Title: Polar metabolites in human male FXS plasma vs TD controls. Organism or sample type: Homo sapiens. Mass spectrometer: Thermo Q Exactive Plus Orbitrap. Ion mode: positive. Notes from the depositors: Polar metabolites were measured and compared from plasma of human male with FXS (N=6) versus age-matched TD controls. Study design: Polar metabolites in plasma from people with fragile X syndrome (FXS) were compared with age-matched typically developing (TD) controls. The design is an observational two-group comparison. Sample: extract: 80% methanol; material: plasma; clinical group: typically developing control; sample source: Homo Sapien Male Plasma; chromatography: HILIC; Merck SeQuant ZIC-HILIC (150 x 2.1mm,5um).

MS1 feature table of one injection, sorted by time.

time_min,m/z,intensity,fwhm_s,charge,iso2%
7.78,189.160,9.5e4,10,-,-
7.78,251.160,9.2e4,7,-,-
7.78,233.149,9.1e4,17,-,-
7.78,223.107,9.0e4,20,-,-
7.78,126.091,8.5e4,36,-,-
7.78,77.071,8.0e4,9,-,-
7.81,200.040,2.5e5,10,-,-
7.81,156.096,1.9e5,13,-,-
7.81,339.373,1.3e5,14,-,-
7.81,261.088,9.9e4,9,-,-
7.81,106.100,9.0e4,13,-,-
7.81,228.086,8.2e4,7,-,-
7.81,140.071,7.4e4,13,-,-
7.83,81.045,4.9e5,21,-,-
7.83,212.103,4.2e5,11,-,-
7.83,194.033,2.8e5,13,-,-
7.83,202.107,2.5e5,14,-,-
7.83,142.097,2.5e5,47,-,-
7.83,166.134,2.3e5,28,-,-
7.83,231.145,1.7e5,14,-,-
7.83,161.093,1.6e5,11,-,-
7.83,292.186,1.4e5,24,-,-
7.83,367.163,1.4e5,10,-,-
7.83,231.153,1.3e5,24,-,-
7.83,219.079,1.2e5,9,-,-
7.83,112.112,1.2e5,17,-,-
7.83,228.134,1.1e5,26,-,-
7.83,266.171,1.1e5,17,-,-
7.83,94.065,1.0e5,48,-,-
7.83,188.139,1.0e5,11,-,-
7.85,182.092,2.7e5,16,-,-
7.85,149.128,1.9e5,48,-,-
7.85,168.113,1.9e5,23,-,-
7.85,146.129,1.6e5,38,-,-
7.85,234.054,1.6e5,14,-,-
7.85,200.067,1.4e5,13,-,-
7.85,213.142,1.0e5,26,-,-
7.85,131.162,1.0e5,48,-,-
7.88,134.071,5.9e5,14,-,-
7.88,148.087,5.8e5,14,-,-
7.88,136.087,5.1e5,16,-,-
7.88,154.097,5.0e5,23,-,-
7.88,198.087,3.8e5,16,-,-
7.88,85.076,3.7e5,154,-,-
7.88,191.186,2.8e5,37,-,-
7.88,166.086,2.4e5,30,-,-
7.88,204.113,2.3e5,28,-,-
7.88,218.092,2.3e5,31,-,-
7.88,141.066,2.2e5,46,-,-
7.88,184.097,2.1e5,13,-,-
7.88,948.380,2.0e5,11,-,-
7.88,232.040,1.9e5,33,-,-
7.88,196.116,1.8e5,45,-,-
7.88,212.212,1.7e5,38,-,-
7.88,199.108,1.6e5,71,-,-
7.88,184.144,1.6e5,23,-,-
7.88,168.149,1.5e5,27,-,-
7.88,196.108,1.5e5,24,-,-
7.88,116.072,1.4e5,7,-,-
7.88,254.149,1.4e5,14,-,-
7.88,160.087,1.2e5,11,-,-
7.88,205.097,8.2e4,31,-,-
7.90,82.053,4.7e5,17,-,-
7.90,256.129,2.3e5,26,-,-
7.90,204.123,2.3e5,31,-,-
7.90,247.106,2.1e5,28,-,-
7.90,184.181,1.9e5,55,-,-
7.90,152.082,1.9e5,24,-,-
7.90,156.087,1.9e5,13,-,-
7.90,300.119,1.8e5,11,-,-
7.90,282.108,1.7e5,7,-,-
7.90,962.718,1.7e5,11,-,-
7.90,156.139,1.7e5,17,-,-
7.90,156.014,1.4e5,14,-,-
7.90,156.149,1.4e5,41,-,-
7.90,165.113,1.2e5,71,-,-
7.90,253.147,1.2e5,27,-,-
7.90,194.092,1.1e5,35,-,-
7.90,282.202,9.1e4,11,-,-
7.90,216.066,8.3e4,23,-,-
7.92,138.066,2.2e5,17,-,-
7.92,184.079,1.8e5,16,-,-
7.92,160.060,1.7e5,16,-,-
7.92,367.065,1.4e5,13,-,-
7.92,170.096,1.2e5,6,-,-
7.92,94.048,8.5e4,11,-,-
7.95,231.098,2.5e5,27,-,-
7.95,115.050,2.1e5,13,-,-
7.95,124.041,1.4e5,35,-,-
7.95,209.033,1.3e5,11,-,-
7.95,268.111,1.1e5,11,-,-
7.95,158.077,1.1e5,13,-,-
7.97,263.146,4.1e5,10,-,-
7.97,220.557,2.7e5,11,-,-
7.97,189.113,2.5e5,21,-,-
7.97,192.076,2.5e5,14,-,-
7.97,180.087,2.4e5,50,-,-
7.97,91.055,2.4e5,20,-,-
7.97,150.102,2.2e5,18,-,-
7.97,131.082,2.1e5,18,-,-
7.97,249.155,2.1e5,14,-,-
7.97,193.154,2.0e5,45,-,-
7.97,264.097,2.0e5,16,-,-
7.97,250.176,1.9e5,26,-,-
7.97,122.071,1.7e5,18,-,-
7.97,381.079,1.6e5,16,-,-
7.97,103.123,1.5e5,28,-,-
7.97,140.082,1.5e5,74,-,-
7.97,161.128,1.2e5,43,-,-
7.97,254.113,7.2e4,13,-,-
8.00,343.164,5.6e5,17,-,-
8.00,980.165,5.5e5,21,-,-
8.00,358.218,3.5e5,27,-,-
8.00,227.125,2.9e5,11,-,-
8.00,181.028,2.8e5,13,-,-
8.00,255.155,2.8e5,35,-,-
8.00,268.186,2.7e5,34,-,-
8.00,223.165,2.3e5,44,-,-
8.00,129.139,2.1e5,41,-,-
8.00,183.079,2.1e5,35,-,-
8.00,194.077,2.1e5,6,-,-
8.00,290.075,2.0e5,9,-,-
8.00,87.056,1.8e5,13,-,-
8.00,159.076,1.7e5,57,-,-
8.00,87.079,1.7e5,11,-,-
8.00,252.191,1.6e5,23,-,-
8.00,160.181,1.3e5,37,-,-
8.00,281.190,1.2e5,14,-,-
8.00,185.165,1.0e5,44,-,-
8.00,238.175,9.7e4,10,-,-
8.02,152.022,5.1e5,11,-,-
8.02,132.086,3.6e5,14,-,-
8.02,129.061,3.5e5,7,-,-
8.02,140.002,2.5e5,24,-,-
8.02,385.003,2.2e5,11,-,-
8.02,264.119,1.7e5,16,-,-
8.02,213.072,1.6e5,7,-,-
8.02,198.097,1.4e5,10,-,-
8.02,143.154,1.2e5,27,-,-
8.02,167.101,1.1e5,18,-,-
8.02,94.062,9.3e4,7,-,-
8.04,162.076,5.6e5,38,-,-
8.04,281.029,5.4e5,10,-,-
8.04,130.063,5.3e5,11,-,-
8.04,229.129,4.7e5,11,-,-
8.04,165.051,4.3e5,26,-,-
8.04,391.101,3.8e5,11,-,-
8.04,200.044,3.6e5,10,-,-
8.04,252.077,3.6e5,11,-,-
8.04,294.202,3.4e5,41,-,-
8.04,348.070,2.0e5,23,-,-
8.04,222.123,1.8e5,50,-,-
8.04,172.097,1.4e5,51,-,-
8.04,145.049,1.3e5,27,-,-
8.04,143.019,1.2e5,11,-,-
8.04,315.107,1.1e5,6,-,-
8.04,120.091,1.1e5,61,-,-
8.04,307.026,1.1e5,7,-,-
8.04,158.040,1.1e5,23,-,-
8.07,345.060,3.9e5,11,-,-
8.07,107.061,3.4e5,33,-,-
8.07,184.108,2.4e5,37,-,-
8.07,150.077,2.0e5,37,-,-
8.07,132.121,1.4e5,23,-,-
8.07,222.112,1.4e5,24,-,-
8.07,124.024,1.3e5,20,-,-
8.07,209.149,1.2e5,31,-,-
8.07,186.106,1.1e5,10,-,-
8.07,72.082,1.0e5,11,-,-
8.07,97.029,9.9e4,6,-,-
8.09,340.153,4.9e5,13,-,-
8.09,965.378,4.7e5,11,3,-
8.09,203.102,3.6e5,14,-,-
8.09,147.068,3.5e5,13,-,-
8.09,349.108,2.0e5,6,-,-
8.09,118.134,1.7e5,37,-,-
8.09,98.060,1.6e5,84,-,-
8.09,73.085,1.1e5,16,-,-
8.09,173.128,1.1e5,10,-,-
8.09,118.065,8.2e4,6,-,-
8.11,979.496,5.1e5,14,3,-
8.11,965.268,4.2e5,10,3,-
8.11,274.139,3.1e5,26,-,-
8.11,307.113,2.7e5,14,-,-
8.11,979.386,2.4e5,11,-,-
8.11,123.092,2.3e5,51,-,-
8.11,980.274,2.2e5,10,-,-
8.11,365.086,1.5e5,7,-,-
8.11,88.095,1.4e5,35,-,-
8.11,215.139,1.3e5,26,-,-
8.14,980.053,5.4e5,21,-,-
8.14,85.029,3.2e5,18,-,-
8.14,225.087,2.2e5,18,-,-
8.14,980.498,2.0e5,10,-,-
8.14,132.149,1.7e5,43,-,-
8.14,160.097,1.2e5,9,-,-
8.14,128.090,1.2e5,40,-,-
8.16,965.489,5.2e5,18,3,-
8.16,225.144,2.9e5,37,-,-
8.16,881.948,2.6e5,17,-,-
8.16,291.118,2.4e5,23,-,-
8.16,198.124,2.1e5,18,-,-
8.16,146.980,2.0e5,43,-,-
8.16,147.094,1.9e5,10,-,-
8.16,225.123,1.7e5,21,-,-
8.16,148.004,1.7e5,14,-,-
8.16,170.081,1.3e5,34,-,-
8.16,140.071,1.3e5,23,-,-
8.16,204.179,1.2e5,45,-,-
8.16,212.118,1.2e5,18,-,-
8.16,316.055,1.1e5,7,-,-
8.16,136.075,8.9e4,17,-,-
8.18,185.032,5.0e5,13,-,-
8.18,264.191,3.7e5,43,-,-
8.18,130.042,3.4e5,11,-,-
8.18,966.046,3.0e5,13,-,-
8.18,294.060,2.5e5,11,-,-
8.18,128.018,2.2e5,13,-,-
8.18,195.133,1.5e5,23,-,-
8.18,981.385,1.4e5,7,-,-
8.18,136.021,1.3e5,11,-,-
8.18,168.065,9.2e4,27,-,-
8.21,169.986,3.7e5,13,-,-
8.21,144.065,3.5e5,61,-,-
8.21,881.847,2.3e5,13,-,-
8.21,331.092,1.8e5,11,-,-
8.21,456.106,1.8e5,10,-,-
8.21,239.160,1.8e5,37,-,-
8.21,154.086,1.3e5,67,-,-
8.21,358.163,1.3e5,14,-,-
8.21,82.066,1.3e5,20,-,-
8.21,203.223,1.2e5,9,-,-
8.21,164.070,1.0e5,14,-,-
8.23,131.047,5.3e5,16,-,-
8.23,80.050,3.5e5,20,-,-
8.23,180.113,3.4e5,17,-,-
8.23,239.102,3.1e5,11,-,-
8.23,315.115,3.1e5,14,-,-
8.23,79.042,2.6e5,16,-,-
8.23,112.039,2.2e5,14,-,-
8.23,664.115,2.1e5,14,-,-
8.23,210.072,2.1e5,14,-,-
8.23,252.191,1.3e5,7,-,-
8.23,293.145,1.2e5,10,-,-
8.23,122.071,1.2e5,13,-,-
8.26,84.042,2.2e5,11,-,-
8.26,111.044,2.1e5,41,-,-
8.26,191.040,2.1e5,16,-,-
8.26,147.088,1.9e5,7,-,-
8.26,161.092,1.4e5,18,-,-
8.26,222.181,1.3e5,41,-,-
8.26,83.050,1.3e5,24,-,-
8.26,129.055,9.8e4,14,-,-
8.26,257.113,9.5e4,11,-,-
8.28,576.192,4.5e5,7,-,-
8.28,225.053,3.7e5,16,-,-
8.28,142.134,2.6e5,50,-,-
8.28,130.059,2.0e5,11,-,-
8.28,147.057,1.8e5,16,-,-
8.28,102.075,1.7e5,13,-,-
8.28,135.092,1.2e5,14,-,-
8.28,226.049,1.2e5,16,-,-
8.28,173.128,1.1e5,10,-,-
8.28,164.118,1.1e5,14,-,-
8.28,94.065,9.6e4,13,-,-
8.28,120.081,8.5e4,14,-,-
8.28,279.093,8.3e4,9,-,-
8.30,128.118,5.1e5,48,-,-
8.30,110.060,5.0e5,30,-,-
8.30,218.128,4.8e5,20,-,-
8.30,144.982,4.3e5,30,-,-
8.30,181.097,3.5e5,20,-,-
8.30,179.154,3.4e5,14,-,-
8.30,145.097,3.2e5,14,-,-
8.30,160.108,3.1e5,13,-,-
8.30,147.091,2.7e5,9,-,-
8.30,381.079,2.7e5,11,-,-
8.30,130.036,2.2e5,11,-,-
8.30,147.059,2.0e5,14,-,-
8.30,174.127,1.6e5,77,-,-
8.30,254.102,1.5e5,17,-,-
8.30,219.113,1.4e5,10,-,-
8.30,236.091,1.2e5,16,-,-
8.30,127.039,1.2e5,23,-,-
8.30,141.051,1.2e5,10,-,-
8.30,112.076,1.1e5,17,-,-
8.30,215.102,1.1e5,23,-,-
8.30,208.108,9.5e4,11,-,-
8.30,180.149,9.2e4,10,-,-
8.30,175.144,8.8e4,10,-,-
8.33,236.139,2.7e5,18,-,-
8.33,173.092,2.5e5,17,-,-
8.33,316.189,2.4e5,7,-,-
8.33,116.034,2.0e5,11,-,-
8.33,360.149,1.9e5,13,-,-
8.33,195.076,1.9e5,10,-,-
8.33,155.118,1.3e5,7,-,-
8.35,87.056,4.8e5,13,-,-
8.35,477.113,4.7e5,10,-,-
8.35,193.097,4.6e5,20,-,-
8.35,179.118,3.3e5,21,-,-
8.35,178.134,2.9e5,11,-,-
8.35,197.092,2.3e5,14,-,-
8.35,210.124,2.2e5,23,-,-
8.35,73.077,2.2e5,11,-,-
8.35,456.059,1.9e5,7,-,-
8.35,206.128,1.8e5,16,-,-
8.35,199.071,1.7e5,11,-,-
8.35,175.086,1.5e5,16,-,-
8.35,196.144,1.4e5,11,-,-
8.35,252.134,1.4e5,10,-,-
8.35,198.079,1.3e5,11,-,-
8.35,161.071,1.3e5,13,-,-
8.35,163.086,1.3e5,27,-,-
8.35,119.085,1.2e5,10,-,-
8.35,224.139,1.2e5,14,-,-
8.35,88.038,1.1e5,21,-,-
8.35,238.070,1.1e5,10,-,-
8.35,254.149,1.1e5,7,-,-
8.35,237.123,1.0e5,7,-,-
8.35,183.076,1.0e5,10,-,-
8.35,221.092,9.5e4,9,-,-
8.35,172.144,8.5e4,10,-,-
8.37,547.119,4.5e5,9,-,-
8.37,194.085,4.0e5,14,-,-
8.37,277.062,2.2e5,17,-,-
8.37,262.139,1.7e5,6,-,-
8.37,212.085,1.5e5,9,-,-
8.37,214.099,1.4e5,27,-,-
8.37,284.196,1.4e5,7,-,-
8.37,209.092,1.4e5,14,-,-
8.37,213.094,1.2e5,9,-,-
8.37,416.373,1.1e5,17,-,-
8.37,212.212,1.1e5,10,-,-
8.37,191.102,9.4e4,9,-,-
8.37,138.055,9.2e4,7,-,-
8.40,463.097,2.6e5,10,-,-
8.40,943.051,2.3e5,10,-,-
8.40,237.087,1.9e5,13,-,-
8.40,222.116,1.4e5,9,-,-
8.40,279.159,1.3e5,75,-,-
8.40,673.159,1.3e5,6,-,-
8.40,179.081,8.9e4,14,-,-
8.44,219.097,3.7e5,16,-,-
8.44,317.083,3.5e5,31,-,-
8.44,136.021,1.6e5,11,-,-
8.44,72.045,1.5e5,7,-,-
8.47,420.092,2.7e5,11,-,-
8.49,293.065,4.8e5,17,-,-
8.49,134.045,2.6e5,14,-,-
8.49,125.984,1.6e5,6,-,-
8.51,623.135,5.5e5,13,1,-
8.51,310.071,4.8e5,14,-,-
8.51,451.044,4.5e5,10,-,-
8.51,132.102,4.3e5,153,-,-
8.51,331.077,4.2e5,10,-,-
8.51,293.256,3.0e5,14,-,-
8.51,845.073,2.8e5,13,-,-
8.51,265.513,2.8e5,7,-,-
8.51,370.530,2.8e5,6,-,-
8.51,976.143,2.5e5,8,-,-
8.51,130.933,2.4e5,11,-,-
8.54,171.959,5.7e5,13,-,-
8.54,699.029,5.1e5,7,-,-
8.54,235.031,4.7e5,7,-,-
8.54,680.056,4.4e5,8,-,-
8.54,214.518,4.3e5,11,-,-
8.54,488.074,3.6e5,10,-,-
8.54,818.110,3.4e5,10,2,-
8.54,274.518,3.1e5,10,-,-
8.54,205.513,2.7e5,8,-,-
8.54,77.801,2.7e5,7,-,-
8.54,305.065,2.6e5,14,-,-
8.54,669.070,2.5e5,13,-,-
8.54,212.986,2.3e5,14,-,-
8.54,435.066,2.2e5,17,-,-
8.56,359.023,5.8e5,7,-,-
8.56,226.026,5.8e5,11,-,-
8.56,73.452,5.4e5,14,-,-
8.56,82.760,5.0e5,14,-,-
8.56,376.064,4.2e5,14,-,-
8.56,73.565,3.8e5,11,-,-
8.56,266.081,3.5e5,13,-,-
8.56,88.040,3.4e5,13,-,-
8.56,175.031,2.9e5,11,-,-
8.56,284.092,2.5e5,8,-,-
8.56,507.049,2.3e5,10,-,-
8.56,186.539,2.2e5,14,-,-
8.56,125.985,2.2e5,8,-,-
8.56,977.134,2.2e5,20,-,-
8.56,828.098,2.2e5,13,-,-
8.56,489.072,1.9e5,14,-,-
8.59,975.140,5.8e5,8,-,-
8.59,991.619,4.0e5,10,2,-
8.59,350.519,2.5e5,8,-,-
8.61,436.087,5.1e5,10,-,-
8.61,293.140,3.5e5,16,-,-
8.61,683.062,2.2e5,16,-,-
8.61,331.000,1.9e5,11,-,-
8.61,171.076,1.5e5,16,-,-
